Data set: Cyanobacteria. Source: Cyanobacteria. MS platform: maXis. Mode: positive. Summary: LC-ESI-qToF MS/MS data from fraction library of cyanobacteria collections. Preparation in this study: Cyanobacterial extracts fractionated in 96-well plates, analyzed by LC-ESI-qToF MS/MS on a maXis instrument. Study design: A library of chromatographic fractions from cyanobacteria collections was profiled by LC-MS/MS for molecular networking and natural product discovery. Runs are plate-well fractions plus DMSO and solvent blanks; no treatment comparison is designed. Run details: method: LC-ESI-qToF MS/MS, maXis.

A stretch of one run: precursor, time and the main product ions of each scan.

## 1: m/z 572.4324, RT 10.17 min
mz,intensity
150.095,288
174.140,230
180.117,257
202.124,328
220.137,333
242.126,297
266.139,540
348.134,257
400.245,999
460.263,427
512.353,320
513.390,301
569.309,315
570.423,320

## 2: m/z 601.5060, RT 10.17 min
mz,intensity
169.091,615
201.156,549
226.951,790
273.192,999
279.124,527
313.279,955
376.364,516
491.756,527
508.466,999
556.292,626
564.824,538
585.456,736
599.436,911
599.902,571

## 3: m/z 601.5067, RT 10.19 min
mz,intensity
158.962,469
159.080,510
186.895,479
226.948,999
273.184,826
434.896,561
509.461,489
534.062,500
550.334,520
585.456,581
587.462,489
598.382,520
599.413,816
599.499,898

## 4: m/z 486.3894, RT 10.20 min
mz,intensity
188.100,926
193.146,853
216.927,926
222.903,799
226.952,836
230.141,744
305.121,744
313.273,944
319.876,781
347.183,744
378.382,853
421.224,817
483.290,836
483.345,999

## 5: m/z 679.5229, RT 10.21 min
mz,intensity
198.053,329
211.055,493
333.209,378
334.207,329
387.241,311
407.278,493
408.276,306
430.910,444
507.369,399
519.353,364
573.382,346
645.463,528
676.469,311
677.455,999

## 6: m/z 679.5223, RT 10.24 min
mz,intensity
198.049,340
223.131,289
226.950,438
281.276,285
295.148,302
298.279,340
416.277,285
519.358,599
559.394,302
591.381,285
645.473,434
664.599,391
675.481,302
677.460,999

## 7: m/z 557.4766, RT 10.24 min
mz,intensity
184.893,634
191.125,634
235.206,621
315.160,594
317.216,729
373.148,594
477.472,783
526.324,580
553.868,608
554.380,999
554.424,661
554.879,594
555.204,580
555.302,823

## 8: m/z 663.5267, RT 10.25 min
mz,intensity
138.027,493
211.059,526
269.106,380
407.277,992
465.225,726
477.353,606
503.241,480
524.818,500
565.278,500
576.388,413
593.275,866
607.283,546
615.419,593
661.458,999

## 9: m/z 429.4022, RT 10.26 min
mz,intensity
123.120,183
133.102,152
147.114,152
149.135,179
158.964,169
163.112,154
226.952,936
257.188,173
271.205,175
281.229,146
393.352,374
394.360,167
411.362,999
412.363,217

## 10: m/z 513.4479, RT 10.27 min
mz,intensity
117.076,736
146.100,578
218.091,683
226.949,894
254.285,631
261.150,591
413.277,631
427.270,591
427.796,670
460.918,578
472.780,999
510.566,644
511.304,631
511.348,894

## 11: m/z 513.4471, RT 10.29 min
mz,intensity
109.104,434
229.194,344
242.848,344
277.220,352
287.841,352
310.897,344
354.829,344
459.275,352
471.791,369
488.281,360
510.837,999
511.433,541
511.555,492
511.840,377

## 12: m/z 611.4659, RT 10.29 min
mz,intensity
198.134,532
226.949,478
231.066,564
277.296,478
439.785,673
567.628,705
577.359,488
577.842,575
592.285,619
608.490,500
608.830,521
609.372,781
609.404,554
609.443,999

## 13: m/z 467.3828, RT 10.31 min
mz,intensity
109.102,525
133.061,628
242.281,999
265.898,525
282.981,589
304.167,525
351.736,756
356.236,589
389.337,589
391.953,538
427.292,564
464.291,615
465.420,641
465.484,628

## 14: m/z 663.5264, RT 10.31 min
mz,intensity
226.953,313
295.172,258
407.271,377
430.906,364
456.843,279
463.344,284
519.367,296
545.379,288
575.392,825
576.397,267
593.276,745
635.285,284
660.449,737
661.459,999

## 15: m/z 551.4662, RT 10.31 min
mz,intensity
186.130,689
226.944,689
233.738,580
271.167,999
298.337,918
368.856,729
435.254,567
482.262,567
482.998,608
483.339,608
519.836,594
543.430,594
543.894,594
548.458,729

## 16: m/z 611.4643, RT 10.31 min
mz,intensity
200.948,999
208.150,477
248.173,610
268.960,500
407.001,610
446.290,466
472.902,666
513.368,599
549.421,488
577.852,522
608.384,899
609.323,677
609.387,488
609.533,488

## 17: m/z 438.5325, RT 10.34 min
mz,intensity
191.167,724
214.217,999
301.003,827
304.167,896
305.212,999
310.200,655
327.236,620
330.161,689
371.162,551
400.277,792
419.333,672
435.399,637
436.347,465

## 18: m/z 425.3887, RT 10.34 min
mz,intensity
155.197,671
157.087,622
159.113,720
191.147,753
196.101,851
276.088,688
284.322,622
336.238,966
343.188,622
357.142,720
405.670,737
417.237,999
423.215,622
423.495,819

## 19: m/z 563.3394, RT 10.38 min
mz,intensity
226.953,323
294.938,283
433.201,393
433.239,290
434.245,343
435.256,889
436.257,298
447.216,586
461.230,599
507.276,433
534.263,260
535.275,999
536.278,541
536.309,288

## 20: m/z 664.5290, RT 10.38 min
mz,intensity
226.954,282
311.303,217
313.172,236
362.925,225
407.269,252
430.904,217
520.372,294
548.410,324
575.389,999
576.393,896
577.383,301
647.477,233
661.457,420
662.459,446

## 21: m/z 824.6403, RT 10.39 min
mz,intensity
144.083,415
201.037,999
203.052,530
226.949,639
294.938,408
313.125,530
376.320,693
390.183,367
420.883,523
446.361,972
447.361,421
460.374,652
572.494,374
610.394,496

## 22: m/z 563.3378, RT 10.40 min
mz,intensity
158.963,384
226.952,590
435.253,764
436.254,484
447.213,999
448.218,416
461.230,373
462.241,448
517.262,395
534.268,366
535.271,928
535.304,981
536.267,700
536.304,615

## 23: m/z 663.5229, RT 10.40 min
mz,intensity
211.055,380
226.956,287
313.274,676
407.278,623
408.288,314
519.365,592
520.366,500
575.393,583
576.393,292
604.305,287
646.471,296
659.486,309
660.465,999
661.463,672

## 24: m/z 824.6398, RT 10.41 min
mz,intensity
185.042,418
201.036,701
203.052,999
226.948,386
312.116,525
313.125,729
330.157,455
377.323,297
446.358,465
447.363,325
460.369,367
638.424,325
809.578,311
821.592,548

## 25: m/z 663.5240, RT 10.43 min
mz,intensity
263.126,147
313.277,184
336.151,142
407.276,424
449.318,196
503.370,145
517.379,252
518.385,147
519.363,999
520.371,350
645.469,147
659.454,129
660.450,168
661.460,273

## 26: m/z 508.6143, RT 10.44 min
mz,intensity
109.099,719
129.064,599
149.133,706
226.949,999
229.090,866
263.171,680
275.878,680
302.200,573
381.262,560
453.289,719
468.354,853
469.363,560
505.762,573
506.818,573

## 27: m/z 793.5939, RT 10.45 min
mz,intensity
159.121,304
185.900,356
226.949,625
299.161,333
313.273,421
392.290,286
497.309,999
513.376,286
537.306,777
538.311,485
660.805,386
791.040,345
791.441,333
791.619,286

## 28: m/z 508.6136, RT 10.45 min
mz,intensity
139.118,556
166.091,556
169.082,522
182.129,511
217.017,522
256.307,534
301.205,556
306.896,556
463.390,556
503.376,556
505.331,840
506.413,602
506.559,999
506.909,534

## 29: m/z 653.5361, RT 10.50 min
mz,intensity
210.154,646
235.135,634
242.923,585
244.845,999
267.134,597
329.249,707
376.885,585
397.260,622
430.907,597
447.902,622
592.808,585
634.072,634
634.438,670
650.447,622

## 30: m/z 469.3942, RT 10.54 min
mz,intensity
111.114,213
175.104,243
197.976,247
232.892,238
271.202,213
281.893,359
299.991,218
427.358,999
459.821,369
460.274,262
466.325,407
466.535,267
467.359,223
467.540,800

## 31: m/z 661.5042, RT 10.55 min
mz,intensity
189.087,517
266.725,393
306.255,413
407.278,565
407.687,379
408.281,475
487.433,455
501.388,620
524.835,393
573.371,999
574.372,448
659.390,482
659.476,833
659.610,537

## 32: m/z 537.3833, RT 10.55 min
mz,intensity
254.297,85
265.968,87
283.952,87
298.343,85
363.892,89
441.304,102
469.364,999
470.364,428
471.376,121
481.839,92
489.808,87
492.538,207
535.379,141
535.429,221

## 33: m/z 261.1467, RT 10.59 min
mz,intensity
213.139,975
216.877,833
229.893,833
258.877,999
259.276,714

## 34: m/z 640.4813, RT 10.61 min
mz,intensity
128.999,720
134.991,720
176.936,749
187.082,764
193.115,720
231.195,779
273.185,779
320.862,999
465.419,676
569.312,691
586.460,661
606.898,720
622.194,676
637.386,984

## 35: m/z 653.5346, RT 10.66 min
mz,intensity
123.075,924
206.119,760
254.132,805
283.204,939
329.181,791
345.228,955
359.262,850
430.907,999
526.343,791
533.337,835
583.424,820
609.494,865
635.011,775
651.466,850

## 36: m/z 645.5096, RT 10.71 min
mz,intensity
191.135,387
226.948,500
288.192,359
331.188,436
389.227,471
403.343,415
519.355,999
533.380,401
611.420,528
641.435,521
641.946,802
642.445,549
642.902,422
643.453,760

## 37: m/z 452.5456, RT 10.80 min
mz,intensity
103.050,715
153.093,686
184.888,850
185.017,715
238.109,805
259.118,700
260.028,656
297.690,671
325.068,671
372.806,700
412.271,700
450.287,730
450.406,686
450.508,999

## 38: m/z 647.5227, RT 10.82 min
mz,intensity
309.288,373
313.199,396
352.232,367
362.918,378
402.257,337
406.210,349
438.508,343
517.403,538
537.374,390
576.437,426
644.438,414
645.164,355
645.473,999
645.720,361

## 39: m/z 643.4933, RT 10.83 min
mz,intensity
158.964,98
231.128,138
275.268,104
313.079,111
329.169,150
390.303,98
409.771,98
476.343,100
537.377,102
619.428,102
640.445,999
640.943,620
641.451,634
641.947,234

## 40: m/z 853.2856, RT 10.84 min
mz,intensity
146.978,90
158.962,144
217.085,106
226.951,157
247.130,99
310.286,103
421.263,121
718.628,999
718.764,101
719.634,572
720.492,92
720.640,356
851.541,103
851.608,106

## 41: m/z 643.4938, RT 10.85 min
mz,intensity
193.082,113
226.950,181
313.290,130
314.192,124
335.217,134
516.383,185
558.379,132
589.490,126
625.452,113
640.442,999
640.946,618
641.303,126
641.445,435
641.950,341

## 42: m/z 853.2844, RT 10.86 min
mz,intensity
146.121,84
189.077,83
226.949,265
343.245,81
430.907,117
718.629,999
719.633,332
720.625,124
723.818,111
804.556,81
804.878,93
820.072,89
828.888,78
851.580,175

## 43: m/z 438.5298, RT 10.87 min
mz,intensity
188.066,430
214.250,402
236.128,402
242.284,999
243.283,420
295.093,420
320.894,532
371.164,840
372.183,467
376.800,439
377.295,532
392.148,411
410.467,430
420.914,495

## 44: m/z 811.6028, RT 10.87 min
mz,intensity
184.074,999
185.043,430
226.952,548
306.192,361
379.179,437
383.161,471
454.999,374
496.157,368
497.307,624
527.269,388
669.404,416
808.560,860
809.526,881
809.644,680

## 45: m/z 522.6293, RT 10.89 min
mz,intensity
184.886,478
270.311,999
271.321,227
342.346,239
385.889,219
466.127,211
480.514,641
519.364,394
519.808,231
519.917,211
520.362,271
520.529,295
520.580,669

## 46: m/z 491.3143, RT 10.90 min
mz,intensity
158.964,133
216.937,163
242.284,117
270.314,248
333.723,123
393.292,123
400.726,144
417.348,128
453.307,328
455.306,285
455.343,168
488.342,170
488.827,125
489.288,999

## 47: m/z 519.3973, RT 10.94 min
mz,intensity
199.174,297
226.944,493
270.316,826
275.156,291
298.346,541
300.712,297
304.718,303
335.219,333
407.239,999
455.324,440
489.474,291
498.456,434
517.379,553
517.519,363

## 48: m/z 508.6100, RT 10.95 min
mz,intensity
118.124,694
208.896,670
226.951,999
257.308,524
284.337,694
291.125,621
300.285,548
371.162,853
439.146,999
441.154,597
486.814,646
506.322,682
506.417,573
506.537,670

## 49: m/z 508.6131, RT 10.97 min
mz,intensity
158.961,999
172.862,742
190.876,685
273.148,714
300.287,657
319.089,742
352.384,771
372.168,628
438.250,757
439.171,885
469.330,885
470.381,614
505.345,900
506.398,628

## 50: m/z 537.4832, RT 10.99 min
mz,intensity
88.993,580
142.941,617
146.118,678
162.112,592
471.801,777
492.541,937
499.467,654
501.256,567
510.844,567
533.886,592
535.335,999
535.382,789
535.425,801
535.575,580

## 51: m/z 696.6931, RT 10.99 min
mz,intensity
132.101,268
264.269,976
282.279,885
300.288,531
320.142,268
425.054,363
588.343,313
640.455,295
660.608,400
662.660,300
678.638,999
679.644,531
694.436,318
694.478,368

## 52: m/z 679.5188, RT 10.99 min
mz,intensity
138.030,428
211.058,310
226.951,273
379.271,269
404.914,340
410.256,239
416.763,294
438.493,285
561.367,302
563.387,999
659.478,248
676.483,332
677.452,424
677.491,558

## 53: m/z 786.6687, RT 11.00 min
mz,intensity
148.994,103
226.954,90
313.279,70
388.852,67
389.264,70
441.291,69
615.379,92
641.382,90
647.487,86
654.497,86
716.612,70
718.631,999
719.637,350
720.641,139

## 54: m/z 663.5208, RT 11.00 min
mz,intensity
226.955,90
243.169,64
245.127,62
311.296,68
349.201,109
374.231,83
394.274,63
430.914,88
435.318,78
456.833,70
494.570,88
533.382,75
601.442,64
661.465,999

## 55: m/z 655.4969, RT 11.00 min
mz,intensity
177.100,781
253.098,687
272.202,812
349.257,703
425.074,812
427.309,718
520.373,781
575.413,812
577.372,843
584.882,875
634.697,875
635.404,812
653.413,718
653.491,999

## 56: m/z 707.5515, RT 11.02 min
mz,intensity
346.259,333
351.149,305
351.250,294
393.939,305
545.373,350
547.396,999
548.403,455
550.420,300
561.402,338
656.426,377
669.965,566
673.508,572
689.956,322
705.476,405

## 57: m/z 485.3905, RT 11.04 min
mz,intensity
109.101,517
172.115,573
219.060,999
226.257,517
226.952,528
244.942,584
262.137,528
348.155,584
404.311,505
441.294,685
466.446,584
476.065,517
482.535,662
482.801,999

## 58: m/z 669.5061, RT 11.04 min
mz,intensity
214.154,364
226.951,999
237.120,357
243.176,390
249.186,371
261.210,357
294.943,490
362.926,364
430.914,483
583.403,470
664.703,357
667.111,351
667.460,476
667.725,457

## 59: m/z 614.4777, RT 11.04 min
mz,intensity
195.106,360
302.215,393
310.311,446
390.192,779
481.355,373
486.362,440
502.309,646
503.323,759
503.384,360
549.339,440
611.421,732
611.613,380
611.922,999
612.427,959

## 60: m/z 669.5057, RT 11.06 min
mz,intensity
158.965,431
172.102,424
173.163,469
226.953,780
297.203,424
537.458,545
609.784,439
610.910,439
645.933,447
656.444,484
666.482,984
666.996,454
667.397,999
667.483,825

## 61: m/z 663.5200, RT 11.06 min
mz,intensity
50.958,164
138.034,167
211.060,199
213.247,187
349.200,348
362.927,175
371.294,167
405.238,254
430.923,181
534.353,164
563.391,292
564.389,330
661.464,999
661.667,178

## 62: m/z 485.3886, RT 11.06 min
mz,intensity
113.063,642
166.996,785
219.074,714
223.098,767
323.033,731
349.184,892
405.168,749
406.651,821
453.804,910
469.002,660
480.225,731
482.316,999
482.527,731
482.788,749

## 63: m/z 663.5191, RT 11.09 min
mz,intensity
122.000,359
133.099,371
211.050,512
243.176,518
267.119,500
307.154,500
351.189,391
362.926,775
430.912,493
518.335,365
563.390,922
564.405,538
661.338,403
661.471,999

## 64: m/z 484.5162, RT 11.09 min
mz,intensity
112.110,419
123.117,459
203.167,399
230.204,429
242.283,429
306.892,500
322.000,520
386.233,419
442.297,409
442.389,489
481.399,389
481.525,689
482.284,999
482.520,779

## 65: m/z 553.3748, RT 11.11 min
mz,intensity
236.174,20
385.155,49
417.330,16
427.496,18
441.215,72
497.279,999
498.283,382
499.290,60
538.304,17
550.627,192
550.707,18
551.367,20
551.625,106
553.381,58

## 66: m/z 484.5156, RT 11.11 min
mz,intensity
181.135,791
201.054,611
226.953,569
329.160,763
439.506,625
441.285,597
446.858,860
481.511,999
482.280,763
482.298,583
482.317,666
482.423,652
482.519,875
482.782,749

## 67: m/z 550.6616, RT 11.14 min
mz,intensity
210.112,242
254.278,257
257.263,293
296.322,242
497.276,999
498.281,383
503.829,222
524.670,257
539.273,227
547.429,404
548.414,227
548.610,318
548.833,247
548.871,303

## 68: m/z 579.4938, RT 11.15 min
mz,intensity
142.935,519
159.118,480
219.137,490
226.955,999
252.888,470
253.160,519
269.166,470
282.322,430
326.311,480
533.339,519
550.487,440
576.441,679
577.389,709
577.850,649

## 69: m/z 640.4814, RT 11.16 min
mz,intensity
143.087,326
195.101,304
329.173,347
333.213,418
507.145,423
508.135,336
518.398,364
519.365,320
557.377,488
559.394,999
599.420,586
627.459,537
627.614,439
637.421,320

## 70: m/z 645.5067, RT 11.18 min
mz,intensity
313.277,185
477.352,200
505.349,281
506.353,235
518.391,244
519.367,267
557.381,882
558.385,407
559.397,999
599.430,661
600.424,243
627.462,584
628.464,302
643.449,195

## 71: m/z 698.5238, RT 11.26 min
mz,intensity
226.952,859
282.282,324
362.925,659
430.914,999
460.301,319
566.890,583
629.472,362
651.480,319
694.500,383
695.479,502
696.458,373
696.586,497
696.655,583
696.704,643

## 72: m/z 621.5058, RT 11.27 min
mz,intensity
138.030,523
211.055,783
309.335,610
310.313,389
341.362,360
394.270,514
407.280,999
425.254,418
507.364,408
547.393,485
618.627,423
619.409,451
619.492,355
619.638,374

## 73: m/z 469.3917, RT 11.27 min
mz,intensity
203.968,215
242.275,205
265.963,200
384.715,302
403.089,190
408.300,230
427.296,200
430.923,205
438.257,205
466.312,502
466.486,190
466.529,610
467.373,200
467.536,999

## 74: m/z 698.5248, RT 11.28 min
mz,intensity
158.966,474
226.954,999
253.100,328
362.925,796
421.410,354
430.911,396
566.891,614
629.478,848
630.476,651
694.646,354
695.497,432
696.644,869
696.709,765
696.979,364

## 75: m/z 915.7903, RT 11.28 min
mz,intensity
293.172,194
333.095,128
352.115,103
399.184,110
404.345,121
469.365,999
470.368,511
471.369,265
613.336,135
715.443,234
852.617,103
911.627,146
913.586,124
913.702,110

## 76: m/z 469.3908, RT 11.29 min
mz,intensity
103.984,156
107.082,207
146.126,160
381.335,189
462.854,163
466.323,182
466.536,999
466.823,225
467.301,232
467.334,196
467.378,334
467.458,167
467.538,498
467.820,192

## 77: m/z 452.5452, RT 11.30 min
mz,intensity
158.962,666
187.081,832
199.110,722
214.094,999
214.252,666
225.137,925
234.122,740
241.174,796
251.126,722
259.119,870
385.180,592
407.982,666
413.271,832
450.738,832

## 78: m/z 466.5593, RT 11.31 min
mz,intensity
101.983,745
146.124,881
158.968,948
212.232,762
226.947,796
234.116,762
249.118,881
264.926,711
271.312,931
384.107,796
463.333,864
464.292,999
464.406,711
464.752,728

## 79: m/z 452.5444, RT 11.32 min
mz,intensity
225.089,585
231.211,599
256.295,656
288.234,628
314.226,599
353.250,599
373.214,571
386.172,614
391.288,571
397.992,742
413.268,656
447.772,628
449.358,785
450.364,999

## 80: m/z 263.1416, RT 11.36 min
mz,intensity
149.072,65
154.863,64
154.945,62
180.993,79
188.104,67
237.138,89
242.870,45
261.130,999

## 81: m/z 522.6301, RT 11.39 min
mz,intensity
134.141,380
166.102,401
184.952,359
226.955,373
236.134,408
263.175,373
268.300,506
270.319,999
300.289,605
320.868,492
362.974,394
491.412,380
520.427,366
520.575,914

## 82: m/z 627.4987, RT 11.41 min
mz,intensity
239.140,504
311.290,496
333.221,430
340.354,999
341.360,570
357.146,529
452.375,479
560.411,430
585.462,628
585.500,438
624.771,520
624.886,463
625.456,496
625.634,611

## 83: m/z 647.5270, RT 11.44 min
mz,intensity
198.049,107
375.167,114
394.286,87
407.273,158
477.350,87
530.389,92
547.391,78
559.397,999
560.399,748
561.402,115
629.483,370
630.487,200
631.479,103
645.460,222

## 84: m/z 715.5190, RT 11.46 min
mz,intensity
301.213,159
339.188,129
391.248,93
407.272,108
421.280,82
559.395,453
560.399,235
630.471,86
647.484,999
648.486,348
649.499,107
669.466,284
670.470,168
713.518,90

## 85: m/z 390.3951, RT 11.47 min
mz,intensity
104.971,786
118.043,770
166.083,622
184.878,999
223.097,655
226.947,639
252.873,622
328.299,639
331.179,639
368.116,573
388.352,770

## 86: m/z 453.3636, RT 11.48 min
mz,intensity
184.888,309
187.035,999
188.038,179
227.955,207
228.263,171
251.792,175
280.207,195
284.232,191
393.203,175
393.262,195
398.345,183
450.319,183
451.225,264
451.426,183

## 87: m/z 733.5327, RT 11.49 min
mz,intensity
158.962,585
189.087,521
226.949,435
235.097,999
251.098,428
279.089,771
297.099,528
430.916,699
561.330,564
622.376,471
673.466,721
675.473,506
686.472,456
731.471,450

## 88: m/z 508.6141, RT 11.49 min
mz,intensity
200.948,573
226.947,609
241.100,682
256.301,999
268.944,475
297.335,500
314.293,560
347.258,426
371.165,414
437.233,487
450.357,439
471.260,475
478.288,426
492.478,475

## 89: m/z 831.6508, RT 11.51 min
mz,intensity
226.955,999
262.829,495
267.087,436
309.227,487
430.918,632
566.303,436
719.470,760
720.459,470
774.845,683
809.527,641
820.553,478
828.586,623
828.721,513
829.577,632

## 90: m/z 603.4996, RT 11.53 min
mz,intensity
158.962,663
184.013,420
227.124,403
291.189,772
313.180,479
314.279,411
329.887,453
332.266,411
469.918,420
496.323,420
600.492,403
601.426,999
601.543,596
601.710,470

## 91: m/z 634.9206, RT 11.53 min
mz,intensity
158.965,236
165.097,98
226.952,999
229.052,98
288.184,106
343.206,102
362.929,324
429.338,114
430.915,346
498.896,255
566.887,248
631.157,112
631.490,269
632.514,208
